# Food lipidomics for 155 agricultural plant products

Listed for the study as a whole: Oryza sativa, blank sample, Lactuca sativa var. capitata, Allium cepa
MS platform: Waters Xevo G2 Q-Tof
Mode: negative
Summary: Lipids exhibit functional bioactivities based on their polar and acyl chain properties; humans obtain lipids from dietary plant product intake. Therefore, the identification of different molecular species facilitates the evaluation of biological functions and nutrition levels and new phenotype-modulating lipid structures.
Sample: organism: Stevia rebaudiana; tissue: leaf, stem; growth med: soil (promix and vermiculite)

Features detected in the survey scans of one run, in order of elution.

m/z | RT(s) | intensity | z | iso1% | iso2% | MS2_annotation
219.847 | 6 | 9.4e2 | - | - | - |
146.966 | 14 | 8.9e2 | - | - | - |
162.940 | 14 | 1.2e3 | - | - | - |
771.181 | 14 | 1.6e3 | 1 | 36 | - |
609.146 | 15 | 2.4e3 | 1 | 48 | - |
593.153 | 15 | 1.7e3 | 1 | 49 | - |
341.109 | 15 | 1.4e3 | 1 | 18 | - |
755.185 | 15 | 8.5e2 | - | - | - |
515.081 | 15 | 8.0e2 | - | - | - |
431.100 | 16 | 1.1e4 | 1 | 24 | - |
423.226 | 16 | 4.2e3 | 1 | 21 | - |
112.989 | 16 | 3.9e3 | - | - | - |
376.236 | 16 | 3.5e3 | - | - | - |
417.084 | 16 | 2.4e3 | - | - | - |
377.227 | 16 | 1.7e3 | - | - | - |
445.077 | 16 | 1.7e3 | - | - | - |
128.961 | 16 | 9.8e2 | - | - | - |
615.139 | 16 | 8.0e2 | - | - | - |
447.095 | 18 | 5.0e4 | 1 | 23 | 5 |
360.241 | 18 | 1.5e4 | - | - | - |
173.011 | 18 | 1.4e4 | - | - | - |
406.245 | 18 | 1.1e4 | - | - | - |
143.000 | 18 | 8.4e3 | - | - | - |
463.090 | 18 | 4.4e3 | 1 | 20 | - |
193.049 | 18 | 1.8e3 | - | - | - |
137.027 | 18 | 1.2e3 | - | - | - |
390.251 | 20 | 3.0e3 | - | - | - |
966.430 | 20 | 2.0e3 | 1 | 30 | - |
510.091 | 20 | 1.8e3 | 1 | 24 | - |
434.080 | 20 | 1.5e3 | - | - | - |
353.089 | 20 | 1.2e3 | - | - | - |
515.124 | 20 | 1.0e3 | 1 | 41 | - |
357.063 | 20 | 8.4e2 | - | - | - |
359.078 | 22 | 3.5e4 | 1 | 18 | 4 |
803.371 | 22 | 2.9e4 | 1 | 43 | 13 |
641.319 | 22 | 9.7e3 | 1 | 35 | - |
849.376 | 22 | 8.0e3 | 1 | 47 | - |
839.348 | 22 | 3.4e3 | 1 | 33 | - |
493.231 | 22 | 2.8e3 | - | - | - |
447.224 | 22 | 2.5e3 | - | - | - |
536.308 | 22 | 1.7e3 | - | - | - |
374.257 | 22 | 9.9e2 | - | - | - |
191.059 | 22 | 7.9e2 | - | - | - |
866.371 | 24 | 3.8e3 | 1 | 21 | - |
949.431 | 24 | 2.1e3 | - | - | - |
625.325 | 24 | 9.3e2 | - | - | - |
833.385 | 24 | 8.9e2 | - | - | - |
857.293 | 24 | 8.4e2 | - | - | - |
279.125 | 26 | 2.0e3 | 1 | 15 | - |
329.066 | 27 | 8.4e2 | - | - | - |
704.318 | 27 | 1.0e3 | 1 | 67 | - |
281.141 | 28 | 1.7e3 | - | - | - |
176.844 | 29 | 1.1e3 | - | - | - |
687.326 | 29 | 1.7e3 | 1 | 41 | - |
677.295 | 29 | 1.4e3 | - | - | - |
515.118 | 29 | 9.0e2 | - | - | - |
281.137 | 31 | 1.3e3 | - | - | - |
641.317 | 32 | 1.7e3 | - | - | - |
180.840 | 32 | 7.9e2 | - | - | - |
178.842 | 35 | 1.8e3 | - | - | - |
295.156 | 36 | 3.0e3 | - | - | - |
158.978 | 37 | 7.6e2 | - | - | - |
293.175 | 41 | 1.3e3 | - | - | - |
178.845 | 46 | 1.1e3 | - | - | - |
293.175 | 46 | 1.3e3 | - | - | - |
384.250 | 46 | 1.1e3 | - | - | - |
309.171 | 46 | 2.1e3 | 1 | 23 | - |
180.843 | 47 | 7.6e2 | - | - | - |
462.103 | 47 | 9.1e2 | 1 | 44 | - |
337.239 | 48 | 5.9e3 | - | - | - |
373.217 | 49 | 1.5e3 | - | - | - |
383.245 | 49 | 4.8e3 | - | - | - |
338.243 | 49 | 1.4e3 | - | - | - |
176.843 | 50 | 1.3e3 | - | - | - |
384.248 | 51 | 1.0e3 | - | - | - |
335.226 | 54 | 1.2e3 | - | - | - |
367.249 | 56 | 1.1e3 | - | - | - |
335.222 | 56 | 8.4e2 | - | - | - |
329.175 | 57 | 1.8e3 | - | - | - |
425.257 | 57 | 1.3e3 | 1 | 38 | - |
447.099 | 58 | 1.0e3 | - | - | - |
447.091 | 61 | 9.4e2 | - | - | - |
178.839 | 61 | 1.5e3 | - | - | - |
180.839 | 63 | 7.7e2 | - | - | - |
176.843 | 66 | 1.1e3 | - | - | - |
180.840 | 66 | 7.7e2 | - | - | - |
176.841 | 74 | 7.5e2 | - | - | - |
180.840 | 74 | 9.4e2 | - | - | - |
176.842 | 78 | 9.6e2 | - | - | - |
180.840 | 80 | 8.3e2 | - | - | - |
319.229 | 83 | 1.5e4 | 1 | 21 | - |
641.478 | 84 | 6.2e3 | 1 | 50 | - |
462.171 | 85 | 1.1e3 | - | - | - |
367.249 | 86 | 2.0e5 | 1 | 24 | 4 |
381.264 | 86 | 6.4e3 | 1 | 21 | 5 |
333.207 | 86 | 3.3e3 | - | - | - |
696.403 | 86 | 2.0e3 | 1 | 45 | - |
474.261 | 86 | 2.0e3 | - | - | - |
693.448 | 86 | 1.3e3 | 1 | 29 | - |
357.220 | 87 | 2.5e4 | 1 | 24 | 36 |
305.213 | 87 | 2.4e3 | - | - | - |
293.179 | 87 | 1.7e3 | - | - | - |
627.465 | 87 | 1.4e3 | 1 | 46 | - |
687.226 | 87 | 1.2e3 | - | - | - |
671.458 | 87 | 1.1e3 | 1 | 50 | - |
100.934 | 87 | 1.0e3 | - | - | - |
669.456 | 87 | 8.7e2 | - | - | - |
695.464 | 88 | 1.5e3 | 1 | 31 | - |
180.840 | 89 | 1.5e3 | - | - | - |
446.103 | 89 | 1.1e3 | - | - | - |
100.933 | 91 | 9.7e2 | - | - | - |
549.278 | 92 | 9.2e2 | - | - | - |
325.184 | 93 | 3.5e3 | 1 | 25 | - |
409.259 | 93 | 2.9e3 | - | - | - |
176.843 | 93 | 2.0e3 | - | - | - |
559.320 | 93 | 1.0e3 | - | - | - |
508.177 | 93 | 8.0e2 | - | - | - |
399.229 | 93 | 7.9e2 | - | - | - |
319.229 | 93 | 7.6e3 | 1 | 25 | - |
335.223 | 93 | 4.4e3 | - | - | - |
178.842 | 93 | 3.3e3 | - | - | - |
559.312 | 94 | 9.8e2 | - | - | - |
180.841 | 96 | 1.4e3 | - | - | - |
219.846 | 97 | 8.5e2 | - | - | - |
564.329 | 101 | 8.6e2 | - | - | - |
319.228 | 102 | 1.7e3 | - | - | - |
476.280 | 104 | 1.5e3 | - | - | - |
219.845 | 105 | 1.1e3 | - | - | - |
485.283 | 108 | 3.9e4 | 1 | 33 | 7 |
723.432 | 110 | 1.9e3 | 1 | 30 | - |
759.412 | 110 | 1.7e3 | - | - | - |
786.426 | 110 | 1.6e3 | 1 | 43 | - |
786.432 | 111 | 1.2e3 | 1 | 58 | - |
769.441 | 111 | 1.9e3 | 1 | 29 | - |
767.424 | 113 | 1.3e3 | 1 | 62 | - |
540.334 | 114 | 1.3e3 | 1 | 22 | - |
775.406 | 114 | 1.2e3 | - | - | - |
785.427 | 114 | 8.7e2 | - | - | - |
345.205 | 115 | 8.8e2 | - | - | - |
722.425 | 116 | 8.3e2 | - | - | - |
784.415 | 116 | 1.1e3 | - | - | - |
452.279 | 117 | 1.9e3 | - | - | - |
721.419 | 117 | 1.4e3 | - | - | - |
757.396 | 118 | 1.0e3 | 1 | 72 | 76 |
219.848 | 118 | 7.9e2 | - | - | - |
784.419 | 118 | 1.5e3 | - | - | - |
863.503 | 122 | 8.2e2 | - | - | - |
219.847 | 122 | 7.6e2 | - | - | - |
176.844 | 125 | 1.1e3 | - | - | - |
178.842 | 125 | 1.9e3 | - | - | - |
821.508 | 129 | 8.4e2 | - | - | - |
493.293 | 129 | 1.1e3 | 1 | 33 | - |
673.252 | 130 | 9.3e2 | 1 | 42 | - |
610.374 | 131 | 9.9e3 | 1 | 27 | 8 |
550.347 | 131 | 1.2e3 | - | - | - |
687.386 | 136 | 7.5e2 | 1 | 48 | - |
109.042 | 138 | 7.7e2 | - | - | - |
327.292 | 138 | 3.5e3 | - | - | - |
100.934 | 140 | 9.8e2 | - | - | - |
219.845 | 140 | 7.9e2 | - | - | - |
743.407 | 140 | 8.1e2 | 1 | 45 | - |
753.447 | 140 | 2.2e3 | 1 | 39 | - |
770.463 | 140 | 1.5e3 | - | - | - |
180.840 | 141 | 1.1e3 | - | - | - |
755.418 | 143 | 9.7e2 | - | - | - |
765.447 | 143 | 2.1e3 | 1 | 41 | - |
645.417 | 145 | 3.4e3 | 1 | 60 | 13 |
789.455 | 148 | 1.3e3 | - | - | - |
636.424 | 148 | 1.5e3 | 1 | 36 | - |
773.462 | 148 | 1.2e3 | - | - | - |
645.421 | 151 | 1.3e3 | - | - | - |
176.844 | 151 | 1.2e3 | - | - | - |
746.460 | 151 | 1.2e3 | - | - | - |
652.421 | 152 | 9.8e2 | - | - | - |
695.468 | 152 | 8.0e2 | - | - | - |
847.484 | 152 | 7.8e2 | - | - | - |
180.838 | 153 | 7.6e2 | - | - | - |
771.449 | 154 | 1.1e3 | 1 | 51 | - |
775.478 | 155 | 8.0e2 | - | - | - |
634.412 | 155 | 9.3e2 | - | - | - |
851.519 | 157 | 1.8e3 | 1 | 53 | - |
867.513 | 157 | 1.2e3 | - | - | - |
805.514 | 157 | 8.3e2 | - | - | - |
784.480 | 157 | 2.2e3 | 1 | 54 | - |
868.513 | 158 | 7.9e2 | - | - | - |
695.458 | 159 | 8.8e2 | 1 | 48 | - |
109.041 | 160 | 9.6e2 | - | - | - |
805.521 | 160 | 8.7e2 | - | - | - |
841.491 | 160 | 8.1e2 | - | - | - |
998.586 | 162 | 9.3e2 | - | - | - |
967.567 | 162 | 2.4e3 | 1 | 62 | - |
1065.546 | 162 | 7.6e2 | - | - | - |
997.572 | 163 | 1.6e3 | - | - | - |
1013.571 | 163 | 1.4e3 | 1 | 63 | 37 |
178.841 | 163 | 1.2e3 | - | - | - |
1003.537 | 163 | 8.3e2 | 1 | 49 | - |
849.507 | 165 | 1.1e3 | - | - | - |
355.321 | 166 | 8.2e2 | - | - | - |
773.465 | 167 | 1.8e3 | 1 | 46 | 20 |
847.493 | 167 | 1.1e3 | - | - | - |
761.479 | 167 | 9.9e2 | - | - | - |
831.496 | 167 | 1.0e3 | 1 | 72 | - |
760.479 | 168 | 2.4e3 | 1 | 37 | 13 |
757.471 | 169 | 1.1e3 | - | - | - |
176.844 | 170 | 1.0e3 | - | - | - |
671.463 | 171 | 9.0e2 | 1 | 27 | - |
759.480 | 173 | 9.1e2 | - | - | - |
856.536 | 174 | 2.5e3 | 1 | 46 | 24 |
255.233 | 174 | 1.6e3 | - | - | - |
775.483 | 176 | 1.1e3 | 1 | 66 | - |
841.490 | 177 | 3.1e3 | 1 | 43 | 45 |
868.511 | 177 | 1.6e3 | 1 | 46 | - |
903.487 | 177 | 9.6e2 | - | - | - |
851.519 | 177 | 4.8e3 | - | - | - |
853.525 | 177 | 9.4e2 | - | - | - |
774.496 | 177 | 7.8e2 | - | - | - |
805.513 | 177 | 3.4e3 | 1 | 53 | 19 |
965.500 | 177 | 8.1e2 | - | - | - |
835.524 | 178 | 5.1e3 | - | - | - |
852.522 | 178 | 3.4e3 | - | - | - |
825.497 | 178 | 2.1e3 | - | - | - |
833.511 | 178 | 1.3e3 | - | - | - |
790.519 | 178 | 9.9e2 | - | - | - |
853.512 | 178 | 1.4e3 | - | - | - |
836.529 | 179 | 2.5e3 | 1 | 41 | - |
826.496 | 179 | 1.1e3 | - | - | - |
787.501 | 179 | 1.9e3 | 1 | 56 | - |
671.466 | 179 | 9.1e2 | - | - | - |
777.495 | 181 | 8.3e2 | - | - | - |
617.409 | 181 | 3.8e3 | 1 | 44 | - |
607.380 | 181 | 1.2e3 | 1 | 48 | - |
945.582 | 184 | 1.6e3 | - | - | - |
946.597 | 184 | 1.5e3 | 1 | 41 | - |
842.552 | 184 | 1.2e3 | - | - | - |
858.553 | 185 | 5.9e3 | 1 | 54 | 21 |
975.597 | 185 | 8.4e2 | 1 | 58 | 24 |
100.934 | 185 | 1.1e3 | - | - | - |
843.570 | 187 | 7.8e2 | - | - | - |
835.527 | 188 | 1.5e3 | 1 | 53 | - |
619.424 | 190 | 1.1e4 | 1 | 42 | 11 |
609.395 | 190 | 1.6e3 | 1 | 53 | 73 |
158.977 | 190 | 8.8e2 | - | - | - |
937.415 | 192 | 1.2e3 | - | - | - |
837.484 | 192 | 9.3e4 | 1 | 52 | 21 |
935.443 | 193 | 1.7e3 | - | - | - |
853.492 | 193 | 9.1e2 | - | - | - |
787.471 | 193 | 8.4e2 | - | - | - |
841.480 | 194 | 1.2e3 | - | - | - |
854.495 | 194 | 8.0e2 | - | - | - |
834.553 | 194 | 4.8e3 | 1 | 56 | - |
835.546 | 194 | 2.8e3 | - | - | - |
799.468 | 194 | 8.8e2 | 1 | 34 | - |
597.395 | 195 | 1.1e3 | 1 | 51 | - |
818.558 | 195 | 8.0e2 | - | - | - |
607.422 | 196 | 6.5e3 | 1 | 33 | - |
619.421 | 198 | 2.1e4 | 1 | 37 | - |
609.397 | 198 | 3.7e3 | - | - | - |
611.395 | 198 | 1.7e3 | - | - | - |
860.566 | 198 | 7.6e2 | 1 | 62 | - |
814.485 | 198 | 2.1e3 | 1 | 45 | - |
736.495 | 198 | 1.3e3 | - | - | - |
813.486 | 199 | 5.4e3 | 1 | 44 | 17 |
633.436 | 200 | 8.6e2 | 1 | 34 | - |
283.266 | 200 | 1.8e3 | - | - | - |
824.553 | 200 | 1.4e3 | 1 | 51 | - |
765.469 | 200 | 1.1e3 | 1 | 65 | - |
801.485 | 201 | 3.3e3 | 1 | 52 | 12 |
839.499 | 202 | 4.5e4 | 1 | 54 | 20 |
967.569 | 203 | 1.1e3 | 1 | 74 | - |
621.438 | 204 | 2.1e4 | 1 | 47 | 10 |
855.505 | 205 | 4.8e3 | 1 | 45 | - |
611.411 | 206 | 2.7e3 | 1 | 44 | 36 |
955.555 | 206 | 9.8e2 | - | - | - |
827.502 | 206 | 9.6e2 | - | - | - |
738.509 | 208 | 4.2e3 | 1 | 54 | 8 |
865.515 | 208 | 2.3e3 | 1 | 49 | - |
997.552 | 208 | 1.0e3 | - | - | - |
913.461 | 209 | 1.8e3 | - | - | - |
705.449 | 209 | 1.5e3 | 1 | 59 | - |
815.500 | 210 | 1.3e5 | 1 | 49 | 19 |
971.561 | 210 | 8.8e2 | - | - | - |
981.581 | 211 | 1.9e5 | 1 | 59 | 22 |
935.576 | 211 | 1.8e4 | 1 | 50 | 15 |
995.593 | 211 | 5.2e3 | 1 | 63 | - |
1095.562 | 211 | 1.3e3 | - | - | - |
741.472 | 213 | 8.1e4 | 1 | 47 | - |
1485.959 | 213 | 1.4e4 | 1 | 34 | - |
841.512 | 213 | 8.6e3 | - | - | - |
831.507 | 213 | 6.0e3 | 1 | 45 | - |
839.438 | 213 | 2.1e3 | - | - | - |
822.529 | 216 | 1.1e4 | 1 | 45 | 13 | PC 36:6, C44H76NO8P [M+HCOO]-
857.521 | 216 | 2.0e3 | - | - | - |
1487.975 | 217 | 1.1e4 | 1 | 72 | 37 |
734.478 | 217 | 5.9e3 | 1 | 51 | 15 |
957.581 | 217 | 2.7e3 | - | - | - |
791.497 | 217 | 1.9e3 | - | - | - |
843.409 | 217 | 1.7e3 | - | - | - |
743.488 | 218 | 7.3e4 | 1 | 45 | 11 | C40H72O10P-
776.553 | 219 | 2.4e4 | 1 | 45 | - |
1475.043 | 219 | 9.7e3 | - | - | - |
731.552 | 219 | 8.6e3 | 1 | 27 | - |
707.469 | 219 | 3.7e3 | 1 | 50 | - |
1562.019 | 219 | 1.5e3 | 1 | 81 | - |
817.517 | 221 | 3.6e4 | 1 | 49 | - |
1549.069 | 221 | 5.7e3 | - | - | - |
983.603 | 223 | 8.7e3 | - | - | - |
819.533 | 226 | 6.7e5 | 1 | 49 | 15 |
1595.071 | 226 | 1.4e4 | - | - | - |
773.527 | 226 | 1.3e4 | - | - | - |
1599.091 | 226 | 1.7e3 | - | - | - |
837.532 | 226 | 1.6e3 | - | - | - |
745.508 | 228 | 3.4e4 | 1 | 48 | - | PG 34:2, C40H75O10P [M-H]-
793.521 | 228 | 1.8e4 | 1 | 43 | 22 | SQDG 32:0, C41H78O12S [M-H]-
1521.044 | 228 | 9.2e3 | 1 | 15 | - |
824.551 | 228 | 9.1e3 | 1 | 49 | - |
843.536 | 228 | 3.3e3 | 1 | 52 | - |
683.474 | 230 | 2.9e3 | - | - | - |
1494.036 | 230 | 1.9e3 | - | - | - |
959.603 | 232 | 8.2e4 | 1 | 58 | - |
719.492 | 232 | 9.2e3 | - | - | - | C38H73O10P [M-H]-
913.597 | 232 | 8.1e3 | - | - | - |
709.486 | 232 | 3.3e3 | 1 | 46 | - |
1437.071 | 232 | 1.2e3 | - | - | - |
760.564 | 234 | 8.3e3 | - | - | - |
985.618 | 234 | 6.6e3 | - | - | - |
439.417 | 234 | 3.3e3 | - | - | - |
750.530 | 234 | 1.4e3 | - | - | - |
939.604 | 234 | 7.9e2 | - | - | - |
800.550 | 238 | 3.1e4 | 1 | 47 | 15 | PC 34:3, C42H78NO8P [M+HCOO]-
721.507 | 238 | 1.2e4 | 1 | 49 | - | PG 32:0, C38H75O10P [M-H]-
821.548 | 239 | 5.2e4 | - | - | - |
826.565 | 239 | 2.2e4 | 1 | 56 | 17 |
712.496 | 239 | 1.4e4 | 1 | 46 | - | PE 34:3, C39H72NO8P [M-H]-
823.553 | 239 | 7.9e3 | - | - | - |
1525.065 | 239 | 1.8e3 | 1 | 55 | - |
775.544 | 239 | 1.2e3 | - | - | - |
1515.059 | 239 | 8.8e2 | - | - | - |
845.552 | 239 | 8.5e2 | 1 | 81 | - |
935.530 | 239 | 8.1e2 | - | - | - |
747.523 | 241 | 3.0e4 | 1 | 47 | - | PG 34:1, C40H77O10P [M-H]-
738.512 | 241 | 2.5e4 | 1 | 47 | 12 | PE 36:4, C41H74NO8P [M-H]-
685.486 | 241 | 7.4e3 | 1 | 38 | 9 | C38H71O8P [M-H]-
861.558 | 241 | 2.8e3 | 1 | 45 | 11 |
1497.065 | 241 | 1.0e3 | - | - | - |
973.611 | 243 | 1.2e3 | - | - | - |
809.543 | 243 | 7.6e2 | - | - | - |
961.616 | 245 | 1.6e4 | 1 | 54 | 20 |
711.503 | 245 | 2.4e3 | - | - | - |
915.613 | 245 | 1.6e3 | - | - | - |
951.586 | 245 | 8.1e2 | - | - | - |
847.563 | 246 | 2.1e3 | 1 | 41 | - |
776.544 | 246 | 8.2e2 | - | - | - |
598.510 | 246 | 7.7e2 | - | - | - |
797.546 | 249 | 2.4e4 | 1 | 50 | 11 |
742.540 | 249 | 1.8e3 | - | - | - |
787.523 | 249 | 1.4e3 | - | - | - |
1556.107 | 249 | 8.3e2 | - | - | - |
802.563 | 250 | 4.3e4 | 1 | 47 | 12 |
1560.132 | 250 | 1.0e3 | - | - | - |
1473.064 | 251 | 1.2e3 | - | - | - |
1469.040 | 251 | 8.3e2 | - | - | - |
714.511 | 252 | 3.6e4 | 1 | 43 | 11 | PE 34:2, C39H74NO8P [M-H]-
987.630 | 252 | 8.6e3 | 1 | 57 | - |
747.520 | 252 | 5.4e3 | - | - | - |
1493.068 | 252 | 3.3e3 | 1 | 53 | - |
813.532 | 252 | 1.3e3 | - | - | - |
1431.021 | 252 | 1.0e3 | - | - | - |
840.560 | 252 | 1.0e3 | 1 | 76 | - |
823.561 | 254 | 1.5e4 | 1 | 62 | 16 |
688.504 | 255 | 9.5e2 | - | - | - |
828.579 | 257 | 1.6e4 | 1 | 47 | 15 |
740.528 | 257 | 7.4e3 | 1 | 52 | - | PE 36:3, C41H76NO8P [M-H]-
769.552 | 257 | 9.2e2 | 1 | 53 | - |
963.630 | 258 | 3.1e3 | 1 | 45 | - |
687.495 | 258 | 1.1e3 | - | - | - |
749.536 | 259 | 5.7e3 | 1 | 47 | - |
178.843 | 260 | 1.5e3 | - | - | - |
746.572 | 260 | 9.5e2 | - | - | - |
176.844 | 261 | 1.1e3 | - | - | - |
713.514 | 261 | 9.6e2 | - | - | - |
180.840 | 261 | 9.2e2 | - | - | - |
811.561 | 261 | 8.1e2 | - | - | - |
799.558 | 263 | 1.1e4 | 1 | 50 | 13 |
766.544 | 263 | 9.6e2 | - | - | - |
832.623 | 263 | 8.2e2 | - | - | - |
789.536 | 264 | 1.7e3 | - | - | - |
817.563 | 264 | 1.4e3 | - | - | - |
728.523 | 264 | 1.1e3 | - | - | - |
989.640 | 266 | 1.2e3 | - | - | - |
951.512 | 268 | 2.8e5 | 1 | 76 | 44 |
965.530 | 268 | 7.1e3 | 1 | 74 | 51 |
716.524 | 268 | 3.9e3 | 1 | 40 | 6 |
968.512 | 268 | 2.9e3 | 1 | 72 | - |
941.485 | 268 | 1.1e3 | 1 | 87 | 61 |
1065.494 | 270 | 2.5e3 | 1 | 96 | - |
1002.535 | 270 | 9.6e2 | - | - | - |
995.531 | 270 | 7.9e2 | - | - | - |
990.532 | 271 | 2.0e3 | - | - | - |
989.538 | 271 | 1.6e3 | - | - | - |
804.575 | 272 | 9.9e3 | 1 | 48 | 13 |
